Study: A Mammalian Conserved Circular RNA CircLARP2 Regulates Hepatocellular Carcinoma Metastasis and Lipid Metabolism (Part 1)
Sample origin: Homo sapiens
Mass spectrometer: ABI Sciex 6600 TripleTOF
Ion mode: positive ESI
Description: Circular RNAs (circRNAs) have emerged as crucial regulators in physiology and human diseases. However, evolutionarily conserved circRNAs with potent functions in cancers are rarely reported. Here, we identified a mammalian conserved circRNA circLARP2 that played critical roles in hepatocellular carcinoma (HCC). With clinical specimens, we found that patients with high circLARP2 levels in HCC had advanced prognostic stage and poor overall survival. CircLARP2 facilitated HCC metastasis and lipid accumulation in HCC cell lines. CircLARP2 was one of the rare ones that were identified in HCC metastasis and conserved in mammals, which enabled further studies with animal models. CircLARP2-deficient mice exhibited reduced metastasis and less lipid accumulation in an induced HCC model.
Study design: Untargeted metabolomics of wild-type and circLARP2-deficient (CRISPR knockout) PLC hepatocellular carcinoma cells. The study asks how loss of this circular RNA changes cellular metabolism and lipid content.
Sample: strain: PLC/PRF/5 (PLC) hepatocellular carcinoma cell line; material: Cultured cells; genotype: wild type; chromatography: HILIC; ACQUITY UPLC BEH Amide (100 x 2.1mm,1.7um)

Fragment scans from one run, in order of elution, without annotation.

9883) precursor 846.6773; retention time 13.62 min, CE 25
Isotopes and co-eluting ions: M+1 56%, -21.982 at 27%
DOMINANT [over 50%]	846.676
MINOR [4 to 15%]	184.073
TRACE [up to 4%]	787.587, 185.076

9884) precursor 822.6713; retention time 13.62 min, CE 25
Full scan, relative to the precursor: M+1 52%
DOMINANT [over 50%]	184.073
MAJOR [15 to 50%]	822.669
TRACE [up to 4%]	86.097

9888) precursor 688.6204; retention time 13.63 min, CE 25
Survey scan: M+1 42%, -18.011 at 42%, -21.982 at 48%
DOMINANT [over 50%]	688.620

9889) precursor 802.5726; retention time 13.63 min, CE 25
DOMINANT [over 50%]	184.073
TRACE [up to 4%]	86.097

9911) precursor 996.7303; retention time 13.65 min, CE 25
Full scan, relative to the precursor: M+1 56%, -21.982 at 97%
DOMINANT [over 50%]	996.729
TRACE [up to 4%]	834.678

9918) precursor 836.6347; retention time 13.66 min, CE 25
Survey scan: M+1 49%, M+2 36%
DOMINANT [over 50%]	836.637
MINOR [4 to 15%]	777.591, 653.604, 184.073
TRACE [up to 4%]	793.568, 778.604, 776.583, 695.594, 673.612, 654.613, 652.601, 651.530, 357.069, 164.008, 146.981, 120.966, 86.097

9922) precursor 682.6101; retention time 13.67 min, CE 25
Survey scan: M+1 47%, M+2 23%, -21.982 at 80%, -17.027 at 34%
DOMINANT [over 50%]	682.609
TRACE [up to 4%]	383.317

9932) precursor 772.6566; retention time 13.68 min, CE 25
DOMINANT [over 50%]	184.073
TRACE [up to 4%]	86.097

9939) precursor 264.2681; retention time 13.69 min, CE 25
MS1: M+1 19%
DOMINANT [over 50%]	264.268
TRACE [up to 4%]	82.065

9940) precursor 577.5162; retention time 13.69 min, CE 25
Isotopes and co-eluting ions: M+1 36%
DOMINANT [over 50%]	577.515
TRACE [up to 4%]	265.250, 239.237, 137.132, 135.116, 123.117, 121.101, 111.117, 109.101, 97.102, 95.086, 85.101, 83.086, 81.070

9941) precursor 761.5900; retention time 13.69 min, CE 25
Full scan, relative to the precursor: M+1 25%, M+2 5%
DOMINANT [over 50%]	184.073
MINOR [4 to 15%]	761.588, 185.077
TRACE [up to 4%]	86.097

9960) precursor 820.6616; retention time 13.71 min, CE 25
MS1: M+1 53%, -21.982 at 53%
DOMINANT [over 50%]	820.661
TRACE [up to 4%]	184.073

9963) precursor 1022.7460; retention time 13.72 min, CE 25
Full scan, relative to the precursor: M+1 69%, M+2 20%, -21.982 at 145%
DOMINANT [over 50%]	1022.744
TRACE [up to 4%]	860.693, 184.073

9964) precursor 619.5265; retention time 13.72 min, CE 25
DOMINANT [over 50%]	619.523, 265.271, 264.268
MAJOR [15 to 50%]	250.252
MINOR [4 to 15%]	601.609, 283.282, 282.278, 253.271, 252.268, 251.256
TRACE [up to 4%]	589.609, 355.376, 354.373, 269.266, 268.263, 263.256, 238.252, 85.101

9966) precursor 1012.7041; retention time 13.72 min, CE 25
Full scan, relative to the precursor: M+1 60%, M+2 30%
DOMINANT [over 50%]	1012.703
TRACE [up to 4%]	654.423, 492.372, 321.049, 279.038, 261.028, 184.073

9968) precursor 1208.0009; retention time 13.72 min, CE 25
DOMINANT [over 50%]	653.474
MAJOR [15 to 50%]	577.515

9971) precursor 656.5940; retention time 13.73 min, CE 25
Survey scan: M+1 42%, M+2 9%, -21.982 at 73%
DOMINANT [over 50%]	656.593

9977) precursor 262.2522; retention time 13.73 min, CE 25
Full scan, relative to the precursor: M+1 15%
DOMINANT [over 50%]	262.252
TRACE [up to 4%]	82.066

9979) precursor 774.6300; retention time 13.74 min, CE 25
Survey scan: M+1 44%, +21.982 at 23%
DOMINANT [over 50%]	184.073
MINOR [4 to 15%]	774.630, 185.077
TRACE [up to 4%]	86.097

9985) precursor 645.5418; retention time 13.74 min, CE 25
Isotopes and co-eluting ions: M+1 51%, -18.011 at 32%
DOMINANT [over 50%]	645.537
TRACE [up to 4%]	627.617, 389.300, 367.317, 335.255, 313.273, 265.272, 264.268, 263.256, 262.254, 213.798, 97.101, 83.086

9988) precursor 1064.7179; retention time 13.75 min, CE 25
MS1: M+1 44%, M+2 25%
DOMINANT [over 50%]	996.730
MINOR [4 to 15%]	1018.708, 327.053, 285.042

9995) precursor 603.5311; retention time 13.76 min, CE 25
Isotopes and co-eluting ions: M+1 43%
DOMINANT [over 50%]	603.531
MINOR [4 to 15%]	253.271, 252.268
TRACE [up to 4%]	95.086

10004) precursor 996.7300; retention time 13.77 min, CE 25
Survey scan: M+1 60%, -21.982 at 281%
DOMINANT [over 50%]	996.729
TRACE [up to 4%]	834.683

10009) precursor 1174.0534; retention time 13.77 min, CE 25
DOMINANT [over 50%]	619.526
MAJOR [15 to 50%]	577.515
MINOR [4 to 15%]	1011.748, 264.268
TRACE [up to 4%]	646.649, 204.087

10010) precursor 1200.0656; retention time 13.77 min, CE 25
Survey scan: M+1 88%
DOMINANT [over 50%]	619.526, 603.531
MAJOR [15 to 50%]	645.542
TRACE [up to 4%]	996.718, 620.524, 577.512

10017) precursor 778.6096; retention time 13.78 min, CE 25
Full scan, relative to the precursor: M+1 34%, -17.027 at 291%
DOMINANT [over 50%]	778.606, 654.614
MAJOR [15 to 50%]	146.981
TRACE [up to 4%]	614.622, 184.073

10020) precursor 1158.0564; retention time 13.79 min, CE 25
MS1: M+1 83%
DOMINANT [over 50%]	603.531
MAJOR [15 to 50%]	577.515
MINOR [4 to 15%]	213.806, 184.074
TRACE [up to 4%]	996.730

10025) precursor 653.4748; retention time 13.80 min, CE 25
DOMINANT [over 50%]	653.469, 635.651
MINOR [4 to 15%]	369.391, 285.298, 284.294, 267.287, 266.283, 265.272
TRACE [up to 4%]	617.641, 368.389, 303.307, 302.304, 264.268, 97.101, 95.086, 81.070

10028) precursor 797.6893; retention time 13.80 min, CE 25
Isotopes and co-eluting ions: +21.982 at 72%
DOMINANT [over 50%]	184.073
MINOR [4 to 15%]	797.689, 614.622, 264.268, 86.097
TRACE [up to 4%]	125.000, 104.107

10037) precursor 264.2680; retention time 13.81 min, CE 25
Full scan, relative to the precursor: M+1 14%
DOMINANT [over 50%]	264.268
TRACE [up to 4%]	82.065

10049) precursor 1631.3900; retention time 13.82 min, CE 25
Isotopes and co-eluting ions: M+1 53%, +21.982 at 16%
DOMINANT [over 50%]	184.073
MINOR [4 to 15%]	816.701, 815.698, 185.076
TRACE [up to 4%]	86.097

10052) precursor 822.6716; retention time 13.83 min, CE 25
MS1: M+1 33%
DOMINANT [over 50%]	184.073
MINOR [4 to 15%]	822.672
TRACE [up to 4%]	86.097

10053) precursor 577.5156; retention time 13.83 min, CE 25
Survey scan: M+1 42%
DOMINANT [over 50%]	577.516
MINOR [4 to 15%]	109.101, 97.101, 95.086, 83.086, 81.070
TRACE [up to 4%]	265.251, 247.242, 239.237, 149.133, 137.132, 135.117, 123.117, 121.101, 111.117, 107.085, 93.070, 85.102

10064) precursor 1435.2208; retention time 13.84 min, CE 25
DOMINANT [over 50%]	838.682, 837.679, 779.608, 778.607, 655.617, 654.614
MAJOR [15 to 50%]	86.097
MINOR [4 to 15%]	837.505, 778.768, 301.805, 184.072, 146.981
TRACE [up to 4%]	1046.801, 964.435, 639.807, 308.248, 198.798, 104.107

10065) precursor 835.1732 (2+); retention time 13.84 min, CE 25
DOMINANT [over 50%]	835.173
MAJOR [15 to 50%]	978.640, 977.637, 805.636, 805.135, 632.632, 614.622, 86.097
MINOR [4 to 15%]	918.566, 806.137, 794.571, 776.592, 633.636, 615.625, 519.360, 518.859, 392.388, 184.073

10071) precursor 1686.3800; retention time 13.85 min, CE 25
DOMINANT [over 50%]	184.073
MINOR [4 to 15%]	871.696, 870.692, 185.076, 86.097
TRACE [up to 4%]	1686.384, 816.701, 815.698, 104.107

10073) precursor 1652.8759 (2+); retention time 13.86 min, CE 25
DOMINANT [over 50%]	837.679, 778.606
MAJOR [15 to 50%]	838.683, 779.610, 654.614
MINOR [4 to 15%]	655.618, 198.089, 86.097
TRACE [up to 4%]	146.982

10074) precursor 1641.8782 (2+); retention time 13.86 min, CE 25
DOMINANT [over 50%]	184.073
MAJOR [15 to 50%]	1641.867, 837.679, 778.606, 198.088, 104.107
MINOR [4 to 15%]	1235.029, 1234.525, 1234.024, 961.660, 838.683, 827.183, 826.683, 815.698, 779.609, 654.614, 632.633, 86.097

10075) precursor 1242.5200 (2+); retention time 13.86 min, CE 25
DOMINANT [over 50%]	1242.507, 835.173, 834.672
MAJOR [15 to 50%]	978.640, 977.638, 835.673, 805.635, 805.135, 632.632, 614.622, 518.859, 198.089, 184.073, 104.107, 86.097
MINOR [4 to 15%]	926.704, 633.636, 519.360

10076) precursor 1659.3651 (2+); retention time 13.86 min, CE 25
DOMINANT [over 50%]	184.073
MINOR [4 to 15%]	1659.370, 844.677, 815.698
TRACE [up to 4%]	1027.742, 198.089, 185.076, 104.107, 86.097

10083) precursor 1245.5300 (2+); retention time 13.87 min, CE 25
DOMINANT [over 50%]	837.679, 778.606, 654.614
MAJOR [15 to 50%]	838.683, 779.610, 655.618
MINOR [4 to 15%]	839.685, 146.981, 86.097
TRACE [up to 4%]	1653.380, 1652.363, 780.613, 198.088, 184.073

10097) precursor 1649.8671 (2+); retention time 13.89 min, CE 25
DOMINANT [over 50%]	1242.517, 835.173, 834.672, 198.089
MAJOR [15 to 50%]	1649.855, 1243.020, 1242.012, 977.638, 835.671, 805.636, 805.135, 632.633, 518.860, 184.073, 104.107, 86.097
MINOR [4 to 15%]	978.640, 614.622

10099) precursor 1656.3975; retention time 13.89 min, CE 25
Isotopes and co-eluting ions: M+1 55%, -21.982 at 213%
DOMINANT [over 50%]	184.073
MINOR [4 to 15%]	841.703, 840.689, 839.686, 838.683, 815.698, 781.616, 780.613, 779.610, 656.621, 655.618, 104.107, 86.097
TRACE [up to 4%]	837.679, 778.607, 657.625, 654.614, 198.089

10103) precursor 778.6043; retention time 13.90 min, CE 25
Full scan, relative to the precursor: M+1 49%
DOMINANT [over 50%]	778.606, 654.614
MINOR [4 to 15%]	146.981
TRACE [up to 4%]	614.622

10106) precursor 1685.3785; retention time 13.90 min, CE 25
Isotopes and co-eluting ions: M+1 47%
DOMINANT [over 50%]	184.073
MINOR [4 to 15%]	870.692, 815.699, 438.061, 86.097
TRACE [up to 4%]	1685.371, 838.684, 837.679, 779.610, 778.606, 655.618, 654.615, 378.987, 198.089, 104.107

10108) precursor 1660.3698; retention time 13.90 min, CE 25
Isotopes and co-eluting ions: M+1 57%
DOMINANT [over 50%]	184.073
MINOR [4 to 15%]	845.680, 844.677, 185.076, 86.097
TRACE [up to 4%]	837.680, 816.700, 815.698, 778.607, 654.614, 198.089, 104.107

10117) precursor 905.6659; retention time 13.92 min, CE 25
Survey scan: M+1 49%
DOMINANT [over 50%]	837.680, 778.606, 654.614
MAJOR [15 to 50%]	184.073, 86.097
MINOR [4 to 15%]	905.657, 292.040, 146.982
TRACE [up to 4%]	655.614, 624.606, 274.029, 273.970, 185.076, 104.107

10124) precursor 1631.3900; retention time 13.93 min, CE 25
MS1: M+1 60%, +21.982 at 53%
DOMINANT [over 50%]	184.073
MINOR [4 to 15%]	816.701, 815.698, 185.076
TRACE [up to 4%]	86.097

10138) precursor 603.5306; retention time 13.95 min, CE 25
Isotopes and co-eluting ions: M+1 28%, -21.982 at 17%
DOMINANT [over 50%]	603.531
TRACE [up to 4%]	265.251, 247.242, 149.132, 135.117, 123.117, 121.101, 109.101, 97.101, 95.086, 83.086, 81.070

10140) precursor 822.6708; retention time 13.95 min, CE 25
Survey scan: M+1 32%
DOMINANT [over 50%]	184.073
MINOR [4 to 15%]	822.671, 86.097
TRACE [up to 4%]	763.559, 146.981

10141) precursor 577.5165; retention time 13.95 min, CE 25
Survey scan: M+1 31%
DOMINANT [over 50%]	577.516
MINOR [4 to 15%]	265.251, 109.101, 97.101, 95.086, 85.102, 83.086, 81.070
TRACE [up to 4%]	247.241, 239.237, 149.132, 137.132, 135.117, 123.117, 121.101, 111.117, 107.085, 93.070

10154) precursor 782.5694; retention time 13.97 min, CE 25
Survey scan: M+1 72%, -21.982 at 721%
DOMINANT [over 50%]	782.565, 723.492, 599.499, 184.073, 146.981
MAJOR [15 to 50%]	577.517, 86.097
MINOR [4 to 15%]	658.630, 467.252
TRACE [up to 4%]	739.557, 95.086, 83.086

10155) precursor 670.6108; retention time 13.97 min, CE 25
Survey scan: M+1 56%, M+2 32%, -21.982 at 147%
DOMINANT [over 50%]	670.609

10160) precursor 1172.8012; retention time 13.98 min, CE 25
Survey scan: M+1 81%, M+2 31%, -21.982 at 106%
DOMINANT [over 50%]	1172.797
MINOR [4 to 15%]	1010.746

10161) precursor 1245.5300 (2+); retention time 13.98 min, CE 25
DOMINANT [over 50%]	837.679, 778.606
MAJOR [15 to 50%]	838.683, 779.610, 655.618, 654.614
MINOR [4 to 15%]	839.686, 780.611, 146.982, 86.096
TRACE [up to 4%]	1653.382, 1652.378, 656.623, 184.073, 104.107

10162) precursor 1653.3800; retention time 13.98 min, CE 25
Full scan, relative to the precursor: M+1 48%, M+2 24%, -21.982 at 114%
DOMINANT [over 50%]	838.683, 837.680, 779.610, 778.606, 655.618, 654.614
MAJOR [15 to 50%]	86.097
MINOR [4 to 15%]	1653.372, 198.088, 146.981
TRACE [up to 4%]	839.687, 780.615, 104.107

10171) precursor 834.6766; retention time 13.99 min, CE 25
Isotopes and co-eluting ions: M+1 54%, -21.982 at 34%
DOMINANT [over 50%]	834.677
TRACE [up to 4%]	805.637, 805.137, 794.571, 633.632, 632.633, 615.624, 614.621, 518.860, 392.388, 184.073, 146.982, 86.097

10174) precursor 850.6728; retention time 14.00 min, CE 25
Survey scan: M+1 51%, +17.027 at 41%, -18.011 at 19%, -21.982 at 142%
DOMINANT [over 50%]	850.669
MINOR [4 to 15%]	791.593, 709.609, 184.073, 164.008
TRACE [up to 4%]	807.589, 782.564, 723.493, 687.627, 667.611, 645.618, 599.502, 577.517, 551.501, 185.076, 146.982, 120.966, 86.097

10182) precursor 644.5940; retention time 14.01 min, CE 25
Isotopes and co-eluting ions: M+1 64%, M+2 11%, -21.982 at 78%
DOMINANT [over 50%]	644.593
TRACE [up to 4%]	264.266

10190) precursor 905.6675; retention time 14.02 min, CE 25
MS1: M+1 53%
DOMINANT [over 50%]	837.679, 778.606, 654.614
MAJOR [15 to 50%]	905.655
MINOR [4 to 15%]	292.039, 274.029, 184.073, 146.981, 86.097
TRACE [up to 4%]	624.602, 104.107

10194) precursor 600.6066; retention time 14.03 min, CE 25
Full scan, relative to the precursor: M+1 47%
DOMINANT [over 50%]	252.268
MAJOR [15 to 50%]	600.606
TRACE [up to 4%]	378.372

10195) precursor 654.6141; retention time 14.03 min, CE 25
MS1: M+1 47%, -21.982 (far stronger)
DOMINANT [over 50%]	654.615
MINOR [4 to 15%]	636.640
TRACE [up to 4%]	286.272, 268.263

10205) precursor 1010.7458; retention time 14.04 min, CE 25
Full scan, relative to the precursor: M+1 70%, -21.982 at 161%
DOMINANT [over 50%]	1010.744
TRACE [up to 4%]	848.694

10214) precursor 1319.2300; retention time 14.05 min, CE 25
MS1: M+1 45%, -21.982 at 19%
DOMINANT [over 50%]	671.613, 670.609

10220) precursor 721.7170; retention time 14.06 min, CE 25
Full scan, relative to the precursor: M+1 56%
DOMINANT [over 50%]	264.268, 184.073
MAJOR [15 to 50%]	630.617
MINOR [4 to 15%]	612.607, 282.279, 252.268, 185.076
TRACE [up to 4%]	600.610, 146.982, 88.112, 86.096

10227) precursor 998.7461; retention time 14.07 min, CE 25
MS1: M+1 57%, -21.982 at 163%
DOMINANT [over 50%]	998.744
TRACE [up to 4%]	836.691, 184.073

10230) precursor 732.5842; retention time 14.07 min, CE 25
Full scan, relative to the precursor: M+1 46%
DOMINANT [over 50%]	184.073
MAJOR [15 to 50%]	448.346, 430.335
TRACE [up to 4%]	490.393, 471.362, 86.097

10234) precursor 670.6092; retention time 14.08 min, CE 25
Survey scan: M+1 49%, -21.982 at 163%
DOMINANT [over 50%]	670.609

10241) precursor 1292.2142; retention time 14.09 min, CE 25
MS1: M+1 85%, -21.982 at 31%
DOMINANT [over 50%]	670.609, 644.594

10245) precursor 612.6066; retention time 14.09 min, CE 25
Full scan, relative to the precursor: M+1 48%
DOMINANT [over 50%]	264.268
MINOR [4 to 15%]	612.606

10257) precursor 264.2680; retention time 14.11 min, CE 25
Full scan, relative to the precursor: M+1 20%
DOMINANT [over 50%]	264.268
TRACE [up to 4%]	82.066

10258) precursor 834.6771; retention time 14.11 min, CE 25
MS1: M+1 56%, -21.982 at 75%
DOMINANT [over 50%]	834.677

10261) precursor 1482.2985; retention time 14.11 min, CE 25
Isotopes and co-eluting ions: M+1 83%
DOMINANT [over 50%]	834.677
MINOR [4 to 15%]	860.693

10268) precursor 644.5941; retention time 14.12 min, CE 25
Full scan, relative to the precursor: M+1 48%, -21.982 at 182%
DOMINANT [over 50%]	644.593
